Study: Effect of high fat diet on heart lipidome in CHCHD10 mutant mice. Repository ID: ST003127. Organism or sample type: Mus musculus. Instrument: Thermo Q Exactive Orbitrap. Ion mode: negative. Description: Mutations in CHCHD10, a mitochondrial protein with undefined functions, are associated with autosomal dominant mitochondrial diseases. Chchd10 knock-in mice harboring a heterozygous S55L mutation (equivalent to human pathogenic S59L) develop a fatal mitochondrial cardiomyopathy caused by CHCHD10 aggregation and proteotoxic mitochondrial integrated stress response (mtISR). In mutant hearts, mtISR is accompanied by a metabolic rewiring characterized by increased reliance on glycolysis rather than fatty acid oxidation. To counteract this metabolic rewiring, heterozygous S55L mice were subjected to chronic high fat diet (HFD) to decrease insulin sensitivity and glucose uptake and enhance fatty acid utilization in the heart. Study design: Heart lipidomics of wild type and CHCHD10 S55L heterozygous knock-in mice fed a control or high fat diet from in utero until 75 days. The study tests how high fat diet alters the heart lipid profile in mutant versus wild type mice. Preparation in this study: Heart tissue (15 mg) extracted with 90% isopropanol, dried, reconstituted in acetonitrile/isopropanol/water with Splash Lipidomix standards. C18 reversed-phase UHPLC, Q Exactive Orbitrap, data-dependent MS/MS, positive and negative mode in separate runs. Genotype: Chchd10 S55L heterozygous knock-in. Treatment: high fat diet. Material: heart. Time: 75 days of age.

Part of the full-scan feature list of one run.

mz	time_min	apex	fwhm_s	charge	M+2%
508.0173	1.98	1.5e5	5	-	-
488.0032	1.98	1.5e5	8	-	-
429.0081	1.98	1.5e5	7	-	-
477.9950	1.98	1.5e5	6	-	-
591.8698	1.98	1.4e5	6	-	-
618.9773	1.98	1.4e5	3	-	-
446.0846	1.98	1.4e5	6	-	-
585.9242	1.98	1.4e5	6	-	-
430.8955	1.98	1.4e5	5	-	-
390.9635	1.98	1.3e5	5	-	-
368.9628	1.98	1.3e5	6	-	-
618.0674	1.98	1.3e5	6	-	-
414.9602	1.98	1.3e5	7	-	-
539.9653	1.98	1.2e5	5	-	-
462.0585	1.98	1.2e5	7	-	-
587.0275	1.98	1.2e5	7	-	-
250.0211	1.98	1.2e5	6	-	-
553.9328	1.98	1.2e5	8	-	-
531.9332	1.98	1.1e5	5	-	-
345.0466	1.98	1.1e5	6	-	-
597.9238	1.98	1.1e5	7	-	-
515.0811	1.98	1.1e5	7	-	-
531.9516	1.98	1.1e5	5	-	-
440.9242	1.98	1.1e5	5	-	-
509.9431	1.98	1.0e5	6	-	-
656.9013	1.98	1.0e5	5	-	-
278.0430	1.98	9.9e4	7	-	-
499.9854	1.98	9.8e4	7	-	-
581.9503	1.98	9.8e4	5	-	-
299.0972	1.98	9.1e4	7	-	-
601.8991	1.98	8.9e4	5	-	-
461.0840	1.98	4.8e4	6	-	-
612.9204	2.00	5.4e5	7	-	-
414.0704	2.00	5.1e5	6	-	-
299.0878	2.00	4.5e5	8	-	-
282.0846	2.00	4.1e5	9	-	-
336.0915	2.00	4.0e5	6	-	-
259.9402	2.00	4.0e5	9	-	-
351.0351	2.00	4.0e5	8	-	-
499.0519	2.00	3.9e5	5	-	-
